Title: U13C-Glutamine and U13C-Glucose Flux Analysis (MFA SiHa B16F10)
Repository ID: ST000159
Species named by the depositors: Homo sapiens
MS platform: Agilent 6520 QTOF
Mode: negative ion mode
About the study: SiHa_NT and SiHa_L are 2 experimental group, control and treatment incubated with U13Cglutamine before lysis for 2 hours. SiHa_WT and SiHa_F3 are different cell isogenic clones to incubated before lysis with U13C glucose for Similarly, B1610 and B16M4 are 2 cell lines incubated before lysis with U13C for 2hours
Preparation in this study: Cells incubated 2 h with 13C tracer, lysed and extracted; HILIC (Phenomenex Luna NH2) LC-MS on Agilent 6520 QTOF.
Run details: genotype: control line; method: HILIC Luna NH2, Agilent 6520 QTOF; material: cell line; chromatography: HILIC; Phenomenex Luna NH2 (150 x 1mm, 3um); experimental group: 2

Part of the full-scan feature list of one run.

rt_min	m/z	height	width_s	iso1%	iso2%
5.08	518.227	2.4e3	41	-	-
5.08	870.591	1.7e3	41	-	-
5.08	466.179	1.2e3	7	-	-
5.08	205.082	1.2e3	7	-	-
5.08	369.210	1.1e3	31	-	-
5.10	335.112	2.3e3	31	-	-
5.12	902.589	1.1e3	26	-	-
5.12	121.030	1.1e3	44	-	-
5.13	821.573	1.8e3	45	56	-
5.13	767.534	1.8e3	46	-	-
5.13	377.147	1.3e3	8	-	-
5.13	301.097	9.9e2	6	-	-
5.13	921.631	9.9e2	36	67	-
5.17	901.585	1.6e3	25	-	-
5.17	315.143	1.0e3	18	-	-
5.17	174.016	1.0e3	13	-	-
5.18	317.127	3.0e3	20	-	-
5.18	817.577	1.7e3	49	-	-
5.18	479.174	1.3e3	58	-	-
5.20	310.138	2.9e3	6	-	-
5.20	167.068	1.4e3	19	-	-
5.20	287.100	1.2e3	11	-	-
5.20	401.098	1.0e3	22	-	-
5.20	258.921	1.0e3	34	-	-
5.22	247.042	1.6e3	18	-	-
5.22	466.169	1.3e3	30	-	-
5.22	872.593	1.2e3	40	-	-
5.23	150.041	2.6e3	47	-	-
5.23	246.075	2.5e3	34	-	-
5.23	356.135	2.2e3	31	29	-
5.23	484.218	1.4e3	22	-	-
5.23	194.051	1.2e3	43	-	-
5.23	103.055	1.2e3	28	-	-
5.25	493.195	3.1e3	29	-	-
5.25	519.181	2.2e3	37	-	-
5.25	142.066	1.9e3	22	-	-
5.25	388.154	1.2e3	8	-	-
5.25	741.517	1.2e3	44	-	-
5.27	367.107	3.4e3	51	-	-
5.27	171.134	2.0e3	39	-	-
5.27	338.036	1.6e3	40	-	-
5.27	715.510	1.0e3	42	-	-
5.27	846.584	9.9e2	7	-	-
5.27	494.186	9.5e2	22	-	-
5.28	407.156	2.6e3	90	-	-
5.28	415.154	2.0e3	33	-	-
5.28	241.074	1.0e3	11	-	-
5.30	310.134	2.6e3	11	31	-
5.30	461.188	1.5e3	31	-	-
5.30	535.218	1.4e3	39	48	-
5.30	291.099	1.3e3	31	-	-
5.30	399.113	1.2e3	47	-	-
5.30	557.240	1.1e3	23	-	-
5.32	225.066	3.1e3	42	-	-
5.32	499.291	1.2e3	29	-	-
5.32	362.112	9.7e2	20	-	-
5.33	366.116	3.5e3	43	-	-
5.33	463.195	2.2e3	33	-	-
5.33	233.086	1.5e3	12	-	-
5.33	323.105	1.5e3	22	-	-
5.33	740.522	1.3e3	95	-	-
5.33	372.121	1.3e3	20	-	-
5.33	332.113	1.1e3	20	-	-
5.35	429.159	2.3e3	26	28	-
5.35	641.210	1.4e3	11	-	-
5.35	346.131	1.1e3	7	-	-
5.37	498.288	3.4e3	32	-	-
5.37	424.184	2.2e3	39	-	-
5.37	174.954	1.3e3	10	-	-
5.37	283.113	1.2e3	13	-	-
5.37	159.097	1.1e3	22	-	-
5.37	234.042	1.1e3	7	-	-
5.38	726.524	1.7e3	56	-	-
5.38	374.126	1.6e3	13	-	-
5.38	616.234	1.6e3	35	-	-
5.38	131.085	1.5e3	17	-	-
5.38	301.101	9.8e2	9	-	-
5.40	384.149	3.1e3	34	-	-
5.40	329.108	1.8e3	17	-	-
5.40	292.074	1.1e3	24	-	-
5.40	156.945	9.6e2	52	-	-
5.42	487.176	2.4e3	34	-	-
5.42	261.059	1.8e3	52	-	-
5.43	240.080	2.7e3	72	-	-
5.43	360.118	2.4e3	51	-	-
5.43	443.131	1.2e3	30	-	-
5.45	345.121	3.5e3	5	-	-
5.45	387.167	3.5e3	44	-	-
5.45	407.156	1.9e3	33	-	-
5.45	177.041	1.9e3	117	-	-
5.47	283.031	2.3e3	64	-	-
5.47	233.091	1.7e3	13	-	-
5.47	335.120	1.5e3	10	-	-
5.47	372.117	1.5e3	14	-	-
5.47	241.074	1.2e3	6	-	-
5.48	241.037	1.6e3	12	-	-
5.50	329.103	1.9e3	13	-	-
5.50	188.035	1.2e3	38	-	-
5.52	615.231	3.2e3	34	-	-
5.52	345.112	2.7e3	8	-	-
